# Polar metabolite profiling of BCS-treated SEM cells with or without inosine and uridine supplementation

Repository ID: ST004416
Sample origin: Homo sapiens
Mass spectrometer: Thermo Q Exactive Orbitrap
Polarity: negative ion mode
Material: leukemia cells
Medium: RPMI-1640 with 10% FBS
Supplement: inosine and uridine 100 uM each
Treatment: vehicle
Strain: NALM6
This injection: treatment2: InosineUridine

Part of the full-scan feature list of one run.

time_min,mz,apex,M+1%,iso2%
2.43,143.981,2.2e5,-,-
2.43,232.024,2.2e5,-,-
2.43,169.088,2.2e5,-,-
2.43,106.996,2.1e5,-,-
2.43,115.005,1.9e5,-,-
2.43,78.224,1.8e5,-,-
2.43,71.890,1.5e5,-,-
2.45,661.056,1.7e6,-,-
2.45,201.973,8.2e5,-,-
2.45,285.218,4.3e5,-,-
2.45,518.051,4.1e5,-,-
2.45,706.999,3.8e5,-,-
2.45,185.156,1.9e5,-,-
2.45,394.978,1.9e5,-,-
2.45,126.987,1.5e5,-,-
2.47,199.008,9.3e5,-,-
2.47,192.068,4.8e5,-,-
2.47,625.979,3.8e5,-,-
2.47,187.062,3.5e5,-,-
2.47,168.014,2.4e5,-,-
2.47,549.958,2.4e5,-,-
2.47,227.129,2.3e5,-,-
2.47,269.139,2.2e5,-,-
2.47,128.994,2.0e5,-,-
2.47,407.001,1.9e5,-,-
2.47,165.021,1.8e5,-,-
2.47,153.990,1.8e5,-,-
2.47,868.576,1.8e5,-,-
2.49,213.965,9.9e5,-,-
2.49,153.993,3.9e5,-,-
2.49,776.553,1.9e5,-,-
2.49,447.135,1.7e5,-,-
2.49,490.879,1.6e5,-,-
2.49,131.073,1.4e5,-,-
2.51,503.980,5.5e5,-,-
2.51,364.061,3.7e5,-,-
2.51,137.026,3.7e5,-,-
2.51,229.145,3.1e5,-,-
2.51,177.031,2.6e5,-,-
2.51,423.221,2.2e5,-,-
2.51,227.017,1.8e5,-,-
2.51,313.165,1.7e5,-,-
2.51,155.073,1.6e5,-,-
2.51,244.156,1.3e5,-,-
2.53,101.061,3.7e5,-,-
2.53,170.029,3.7e5,-,-
2.53,165.998,1.6e5,-,-
2.53,807.988,1.3e5,-,-
2.53,125.062,1.2e5,-,-
2.55,182.988,8.3e5,-,-
2.55,182.029,1.7e5,-,-
2.57,211.098,3.8e5,-,-
2.57,378.808,2.9e5,-,-
2.57,180.035,2.3e5,-,-
2.57,379.198,2.0e5,-,-
2.57,127.005,2.0e5,-,-
2.57,421.037,1.6e5,-,-
2.57,269.212,1.6e5,-,-
2.57,498.289,1.4e5,-,-
2.57,151.041,1.3e5,-,-
2.58,171.067,3.5e5,-,-
2.58,71.890,2.2e5,-,-
2.58,96.977,1.7e5,-,-
2.58,230.995,1.6e5,-,-
2.58,415.007,1.5e5,-,-
2.58,173.083,9.4e4,-,-
2.60,170.003,4.5e5,-,-
2.60,805.988,4.3e5,-,-
2.60,171.013,2.0e5,-,-
2.60,615.026,1.9e5,-,-
2.60,447.974,1.4e5,-,-
2.62,158.083,2.0e5,-,-
2.62,178.052,1.7e5,-,-
2.62,169.989,1.5e5,-,-
2.62,828.579,1.5e5,-,-
2.62,184.992,1.1e5,-,-
2.62,138.003,9.1e4,-,-
2.64,186.114,1.0e6,12,-
2.64,147.058,1.9e5,-,-
2.64,229.036,1.3e5,-,-
2.66,310.003,3.3e5,-,-
2.66,350.016,3.0e5,-,-
2.66,273.065,3.0e5,-,-
2.66,191.021,2.7e5,-,-
2.66,244.046,2.1e5,-,-
2.66,871.594,1.8e5,-,-
2.66,172.000,1.8e5,-,-
2.66,129.032,1.6e5,-,-
2.66,776.552,1.5e5,-,-
2.66,127.078,1.5e5,-,-
2.66,93.034,1.3e5,-,-
2.66,832.611,1.3e5,-,-
2.68,734.009,5.3e5,39,-
2.68,161.990,3.9e5,-,-
2.68,122.008,3.2e5,-,-
2.68,115.041,2.9e5,-,-
2.68,71.890,2.4e5,-,-
2.68,399.943,1.8e5,-,-
2.68,149.002,1.7e5,-,-
2.68,85.029,1.6e5,-,-
